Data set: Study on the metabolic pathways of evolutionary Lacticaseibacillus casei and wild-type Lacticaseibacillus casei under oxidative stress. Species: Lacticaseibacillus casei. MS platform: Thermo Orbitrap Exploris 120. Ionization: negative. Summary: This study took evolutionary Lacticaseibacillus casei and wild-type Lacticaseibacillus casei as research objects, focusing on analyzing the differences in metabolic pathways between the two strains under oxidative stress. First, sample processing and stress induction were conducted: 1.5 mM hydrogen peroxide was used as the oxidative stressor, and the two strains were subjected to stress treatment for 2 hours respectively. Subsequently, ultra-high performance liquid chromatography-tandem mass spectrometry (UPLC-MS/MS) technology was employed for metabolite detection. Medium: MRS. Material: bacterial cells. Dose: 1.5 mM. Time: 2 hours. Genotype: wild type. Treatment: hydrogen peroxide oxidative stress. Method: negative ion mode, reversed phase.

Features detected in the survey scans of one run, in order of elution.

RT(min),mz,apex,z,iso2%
5.26,234.8199,1.4e6,-,-
5.26,129.0194,7.2e5,-,-
5.27,118.9327,6.0e5,-,-
5.28,646.3295,1.0e6,1,-
5.29,194.0823,6.5e5,1,-
5.30,75.0087,2.0e6,-,-
5.30,631.3853,5.4e5,1,-
5.31,215.1654,1.3e6,1,-
5.31,91.0037,9.6e5,-,-
5.32,329.2335,9.9e5,1,-
5.32,132.9235,9.0e5,-,-
5.32,412.9664,1.0e6,-,-
5.32,327.2179,5.7e5,1,-
5.33,114.9341,2.8e6,-,-
5.33,309.2073,1.7e6,-,-
5.33,368.9766,5.5e5,-,-
5.34,174.8639,7.0e5,-,-
5.35,75.0087,1.9e6,-,-
5.35,118.9327,5.9e5,-,-
5.35,318.7788,4.3e5,1,-
5.36,218.8529,8.8e5,-,-
5.36,353.2003,7.0e5,-,-
5.37,208.8249,5.7e5,-,-
5.37,394.3328,5.9e5,-,-
5.38,98.9392,2.1e6,-,-
5.38,374.1321,8.2e5,1,-
5.39,355.1581,2.1e6,1,-
5.39,199.8511,9.7e5,-,-
5.39,253.7939,4.6e5,-,-
5.39,279.1603,1.2e6,1,-
5.39,116.9211,5.8e5,-,-
5.39,116.9243,4.7e5,-,-
5.40,339.1664,1.8e6,1,7
5.40,293.1611,5.0e5,1,-
5.40,329.1381,4.1e5,-,-
5.41,315.2542,3.0e6,1,-
5.42,517.1254,4.2e5,-,-
5.43,525.2837,4.3e5,1,-
5.44,91.0036,8.4e5,-,-
5.44,295.7364,6.6e5,-,-
5.44,391.2852,5.4e5,1,-
5.44,316.7789,8.1e5,-,-
5.46,116.9215,5.1e5,-,-
5.46,75.0087,1.9e6,-,-
5.46,132.9234,1.0e6,-,-
5.47,118.9269,1.4e6,-,-
5.48,128.0353,7.1e5,-,-
5.49,653.0687,4.3e5,1,-
5.49,581.1382,1.5e6,-,-
5.50,351.2306,2.0e6,1,32
5.50,75.0087,1.8e6,-,-
5.50,98.9392,2.2e6,-,-
5.50,383.2414,9.6e5,1,-
5.50,415.1792,8.1e5,1,37
5.52,272.0929,4.8e5,-,-
5.52,391.2854,4.1e5,1,-
5.53,509.2887,9.4e5,1,-
5.53,75.0087,1.7e6,-,-
5.53,327.2542,1.2e6,1,-
5.53,309.2073,6.8e5,-,-
5.54,645.1507,2.7e6,1,-
5.54,745.0759,1.1e6,1,-
5.54,635.1220,6.6e5,1,36
5.54,75.0087,1.7e6,-,-
5.54,717.0810,8.8e5,1,-
5.54,285.1115,7.0e5,-,-
5.54,249.1348,5.6e5,-,-
5.54,118.9327,5.3e5,-,-
5.55,295.1403,1.8e6,1,9
5.55,349.0599,5.5e5,1,-
5.56,116.9211,5.2e5,-,-
5.56,297.7333,8.7e5,-,-
5.57,98.9392,2.2e6,-,-
5.57,597.1330,1.0e6,1,-
5.58,833.5188,7.5e5,1,-
5.58,402.0044,4.3e5,-,-
5.58,403.0030,5.4e5,-,-
5.59,709.1632,2.0e6,1,6
5.59,484.2764,1.3e6,-,-
5.59,809.0882,3.0e6,1,11
5.59,781.0933,9.9e5,1,-
5.60,118.9269,1.5e6,-,-
5.60,75.0087,1.7e6,-,-
5.61,116.9328,4.4e5,-,-
5.61,733.0758,4.2e5,1,-
5.62,661.1454,1.1e6,1,-
5.62,132.9234,9.7e5,-,-
5.62,761.0707,5.6e5,1,-
5.62,98.9391,2.3e6,-,-
5.63,773.1757,1.6e6,-,-
5.63,845.1060,8.8e5,1,14
5.65,725.1579,9.4e5,1,-
5.66,825.0831,1.1e6,1,-
5.66,909.1183,8.7e5,-,-
5.67,132.9234,9.7e5,-,-
5.68,407.2472,5.0e5,-,-
5.68,740.5239,4.7e5,-,-
5.68,75.0087,1.6e6,-,-
5.68,128.0102,4.2e5,-,-
5.69,789.1703,4.6e5,1,-
5.69,889.0958,1.2e6,1,13
5.69,116.9211,5.0e5,-,-
5.69,118.9328,4.9e5,-,-
5.70,973.1314,6.1e5,-,-
5.70,239.0674,1.5e6,1,-
5.70,693.4717,8.0e5,-,-
5.70,722.5062,4.6e5,-,-
5.71,98.9391,2.5e6,-,-
5.71,677.4761,6.3e5,-,-
5.72,293.2123,3.5e6,1,-
5.72,953.1081,1.4e6,1,12
5.72,853.1825,4.8e5,1,-
5.72,311.2229,2.9e6,1,-
5.72,323.2228,4.1e5,-,-
5.74,690.5085,9.6e5,-,-
5.74,100.9358,6.7e5,-,-
5.74,221.1548,4.3e5,-,-
5.75,283.1704,6.1e5,1,-
5.75,630.4780,8.7e5,-,-
5.75,774.1789,4.8e5,-,-
5.76,75.0087,1.6e6,-,-
5.76,714.5086,4.7e5,-,-
5.76,256.8464,1.6e6,-,-
5.76,763.1469,4.8e5,-,-
5.77,339.2540,3.3e6,1,-
5.77,383.2803,2.6e6,1,-
5.77,427.3066,1.6e6,1,-
5.77,515.3591,4.9e5,-,-
5.77,207.8368,4.7e5,-,-
5.78,471.3330,1.0e6,1,-
5.78,725.1584,4.9e5,1,-
5.78,153.8686,1.9e6,-,-
5.78,837.1880,1.9e6,1,-
5.78,400.1478,1.4e6,1,30
5.78,355.2277,1.2e6,1,-
5.78,716.5253,7.5e5,-,-
5.78,827.1591,5.7e5,1,41
5.78,98.9392,2.8e6,-,-
5.78,201.8021,2.5e6,-,-
5.78,118.9269,1.5e6,-,-
5.78,193.8156,1.3e6,-,-
5.78,155.8657,1.2e6,-,-
5.79,890.6943,7.1e5,-,-
5.79,381.1738,1.9e6,1,-
5.79,442.0902,1.1e6,1,88
5.79,132.9235,8.9e5,-,-
5.79,725.3971,8.6e5,1,-
5.79,205.8397,5.3e5,-,-
5.79,789.1706,4.3e5,-,-
5.80,233.1548,3.1e6,1,-
5.80,293.1792,2.6e6,-,-
5.80,554.3184,7.6e5,-,-
5.80,889.0960,5.5e5,-,-
5.80,160.8421,4.8e5,-,-
5.80,75.0087,1.6e6,-,-
5.80,891.1717,5.9e5,1,40
5.80,162.8390,5.4e5,-,-
5.81,243.1966,1.9e6,1,-
5.81,901.2006,1.6e6,1,8
5.81,357.2646,8.9e5,1,-
5.82,853.1832,4.6e5,-,-
5.82,190.9285,5.0e5,-,-
5.83,98.9392,2.6e6,-,-
5.83,965.2128,1.6e6,1,7
5.83,87.0087,1.3e6,-,-
5.83,182.9887,9.9e5,-,-
5.83,953.1082,8.1e5,1,-
5.83,955.1835,6.0e5,1,36
5.83,294.1824,4.7e5,-,-
5.85,75.0087,1.4e6,-,-
5.86,457.2116,1.7e6,1,13
5.86,447.1828,1.2e6,1,41
5.86,393.1954,8.9e5,1,-
5.86,536.0712,6.1e5,1,78
5.86,574.0450,5.6e5,1,46
5.86,297.2436,1.3e6,-,-
5.86,529.1423,4.5e5,1,-
5.89,326.1878,1.1e6,-,-
5.91,75.0087,1.4e6,-,-
5.91,721.5029,9.6e5,-,-
5.91,132.9234,6.8e5,-,-
5.92,100.9299,4.1e5,-,-
5.94,313.2385,1.2e6,1,-
5.94,314.1399,7.2e5,1,-
5.94,707.4870,6.7e5,-,-
5.95,269.2123,1.3e6,1,-
5.95,115.9207,2.7e6,-,-
5.97,132.9234,7.0e5,-,-
5.97,295.2280,6.2e5,1,-
5.99,98.9392,2.7e6,-,-
6.00,118.9269,1.2e6,-,-
6.01,129.0557,4.7e5,-,-
6.01,553.3150,2.6e6,-,-
6.01,473.2828,2.1e6,1,7
6.01,589.4714,1.2e6,-,-
6.01,132.9235,1.0e6,-,-
6.01,742.5394,6.6e5,-,-
6.01,409.3113,5.9e5,1,-
6.02,145.9236,3.4e6,-,-
6.02,116.9210,5.2e5,-,-
6.02,102.9319,2.2e6,-,-
6.02,163.8974,4.1e5,-,-
6.02,87.0087,1.2e6,-,-
6.03,98.9392,3.4e6,-,-
6.05,537.3283,6.4e5,1,-
6.05,436.0665,5.5e5,1,59
6.05,472.0432,4.9e5,1,79
6.05,196.8114,4.7e5,-,-
6.05,411.1267,4.6e5,1,-
6.08,347.1713,2.4e6,1,5
6.08,337.1428,9.0e5,1,41
6.10,115.9207,2.9e6,-,-
6.10,118.9269,9.8e5,-,-
6.10,297.1860,5.9e5,1,-
6.11,87.0087,1.1e6,-,-
6.13,442.2963,5.1e5,1,-
6.13,249.1497,1.8e6,1,-
6.13,356.1867,6.3e5,1,-
6.14,115.9207,3.2e6,-,-
6.14,412.3432,5.8e5,1,-
6.14,447.1899,4.9e5,1,32
6.14,116.9210,4.2e5,-,-
6.15,399.1844,2.4e6,1,8
6.15,367.2466,1.9e6,1,-
6.15,335.2359,1.2e6,1,34
6.15,380.2807,6.9e5,1,-
6.15,435.2341,6.5e5,1,-
6.15,418.1585,4.9e5,1,33
6.15,460.1008,4.8e5,-,-
6.16,115.9207,3.1e6,-,-
6.17,87.0087,1.3e6,-,-
6.17,333.2202,7.5e5,-,-
6.18,102.9319,1.9e6,-,-
6.18,371.2227,6.3e5,1,-
6.18,98.9392,3.4e6,-,-
6.18,75.0087,1.2e6,-,-
6.18,325.2173,4.2e5,1,-
6.19,563.3442,8.8e5,1,-
6.21,102.9319,1.8e6,-,-
6.21,102.9378,5.1e5,-,-
6.22,337.1871,7.7e5,1,-
6.23,100.9294,4.6e5,-,-
6.24,603.4873,5.7e5,-,-
6.26,132.9234,8.1e5,-,-
6.27,102.9378,4.5e5,-,-
6.28,102.9319,1.9e6,-,-
6.28,145.9236,3.3e6,-,-
6.33,295.2279,8.6e5,-,-
6.33,132.9234,8.1e5,-,-
6.33,102.9319,2.3e6,-,-
6.34,271.2279,8.3e5,1,-
6.35,102.9319,2.1e6,-,-
6.35,397.1686,9.9e5,1,-
6.36,328.1554,5.4e5,-,-
6.36,115.9207,3.5e6,-,-
6.36,128.9285,8.4e5,-,-
6.38,370.2024,5.9e5,-,-
6.40,102.9319,2.1e6,-,-
6.40,132.9234,9.4e5,-,-
6.40,132.8679,6.7e5,-,-
6.42,102.9378,5.7e5,-,-
6.44,89.0244,3.5e6,-,-
6.45,102.9378,5.2e5,-,-
6.46,102.9320,2.3e6,-,-
6.46,297.2437,9.3e5,1,-
6.48,100.9295,5.5e5,-,-
6.48,431.2591,4.2e5,1,-
6.49,377.1426,6.2e5,1,-
6.51,305.1974,1.1e6,1,-
6.51,132.9234,1.0e6,-,-
6.51,132.8679,8.8e5,-,-
6.51,341.1739,8.7e5,1,41
6.51,174.8872,5.5e5,-,-
6.51,102.9378,5.4e5,-,-
6.51,353.1739,1.9e6,1,47
6.51,317.1975,1.2e6,1,-
6.51,100.9295,6.4e5,-,-
6.52,102.9319,2.5e6,-,-
6.55,89.0244,3.5e6,-,-
6.56,118.9269,1.1e6,-,-
6.56,271.2279,6.0e5,1,-
6.57,89.0245,3.2e6,-,-
6.57,102.9320,2.4e6,-,-
6.57,100.9292,6.3e5,-,-
6.57,589.4491,1.3e6,1,-
6.57,102.9378,5.3e5,-,-
6.58,564.3445,8.8e5,1,-
6.58,409.2261,5.8e5,1,-
6.59,455.2317,5.0e5,1,-
6.60,100.9296,6.2e5,-,-
6.61,128.9285,8.8e5,-,-
6.61,102.9378,5.5e5,-,-
6.61,87.0087,8.7e5,-,-
6.62,116.9222,5.6e5,-,-
6.64,75.0087,8.7e5,-,-
6.64,102.9378,6.5e5,-,-
6.65,116.9212,6.2e5,-,-
6.65,527.3183,4.9e5,-,-
6.66,378.3013,2.0e6,1,-
6.66,100.9300,5.4e5,-,-
6.67,102.9378,5.2e5,-,-
6.67,491.3414,2.4e6,-,-
6.68,102.9320,2.5e6,-,-
6.69,100.9291,7.4e5,-,-
6.70,89.0244,3.1e6,-,-
6.71,492.3435,9.6e5,-,-
6.71,102.9319,2.6e6,-,-
6.71,118.9269,1.2e6,-,-
6.71,128.0102,7.0e5,-,-
6.71,116.9212,6.4e5,-,-
6.71,297.2435,5.6e5,1,-
6.73,89.0244,3.0e6,-,-
6.74,102.9378,5.8e5,-,-
6.75,132.8679,9.7e5,-,-
6.76,497.2786,7.6e5,-,-
6.76,816.5215,5.1e5,-,-
6.77,603.4650,5.1e5,-,-
6.77,451.2736,1.0e6,1,-
6.80,426.3013,2.1e6,1,5
6.80,89.0244,3.0e6,-,-
6.80,100.9293,6.5e5,-,-
6.81,827.5513,4.4e5,-,-
6.81,116.9220,8.6e5,-,-
6.82,102.9319,2.4e6,-,-
6.84,75.0087,8.0e5,-,-
6.85,102.9319,2.6e6,-,-
6.85,284.8413,1.2e6,1,-
6.85,407.2654,9.3e5,1,-
6.85,492.2424,6.3e5,1,-
6.85,246.9812,9.1e5,-,-
6.86,102.9379,6.4e5,-,-
6.87,118.9269,1.0e6,-,-
6.88,100.9295,7.6e5,-,-
6.88,826.5493,6.9e5,-,-
6.88,102.9320,2.2e6,-,-
6.89,100.9291,6.3e5,-,-
6.90,75.0088,7.2e5,-,-
6.93,142.9290,2.5e6,-,-
6.93,744.6091,6.1e5,-,-
6.93,310.8418,5.2e5,-,-
6.94,169.8341,4.2e5,-,-
6.94,102.9568,9.2e5,-,-
6.94,444.0684,5.7e5,-,-
6.94,205.8398,4.4e5,-,-
6.95,398.1322,1.8e6,1,38
6.95,128.9285,1.3e6,-,-
6.95,684.6152,8.7e5,-,-
6.95,680.6200,6.5e5,-,-
6.95,642.3960,5.4e5,1,-
6.95,244.8488,4.5e5,-,-
6.95,83.9309,4.1e5,-,-
6.95,440.0746,1.7e6,1,96
6.95,118.9269,1.6e6,-,-
6.95,113.9263,1.3e6,-,-
6.95,704.5953,7.1e5,1,49
6.95,118.9328,5.0e5,-,-
6.95,377.2729,4.1e5,1,-
6.96,114.9341,2.9e6,-,-
6.96,798.5560,2.2e6,1,23
6.96,602.4826,1.8e6,-,-
6.96,700.6084,1.2e6,1,-
6.96,248.9606,1.1e6,-,-
6.96,714.6248,1.1e6,1,-
6.96,316.9480,1.0e6,-,-
6.96,712.6459,7.0e5,1,-
6.96,813.6109,6.9e5,1,18
6.96,710.6306,6.7e5,1,-
6.96,690.5798,6.5e5,1,46
6.96,682.5982,4.7e5,1,-
6.96,754.6570,4.3e5,-,-
6.96,729.5891,4.2e5,1,-
6.96,377.1637,8.7e5,1,-
6.96,165.0194,6.1e5,-,-
6.96,674.5881,5.3e5,1,41
6.96,215.0330,4.4e5,-,-
6.96,144.9315,4.4e5,-,-
6.96,702.6180,4.2e5,1,-
6.97,135.8948,2.8e6,-,-
6.97,99.9258,1.7e6,-,-
6.97,429.1949,1.4e6,1,-
6.97,743.6059,1.2e6,-,-
6.97,100.9369,1.2e6,-,-
6.97,132.9002,1.2e6,-,-
6.97,128.0102,1.1e6,-,-
6.97,102.9379,9.6e5,-,-
6.97,84.9387,7.7e5,-,-
6.97,794.6128,7.7e5,-,-
6.97,133.9237,7.0e5,-,-
6.97,180.9732,4.4e5,-,-
6.97,132.8679,1.2e6,-,-
6.97,423.3270,1.1e6,1,-
6.97,137.8919,1.1e6,-,-
6.99,458.0935,4.1e5,-,-
7.00,745.5030,8.2e5,-,-
7.00,118.9328,5.0e5,-,-
7.00,416.1508,5.0e5,-,-
7.00,771.5184,4.7e5,-,-
7.01,418.2449,8.9e5,1,-
7.01,409.2447,7.2e5,-,-
7.01,421.2450,6.9e5,-,-
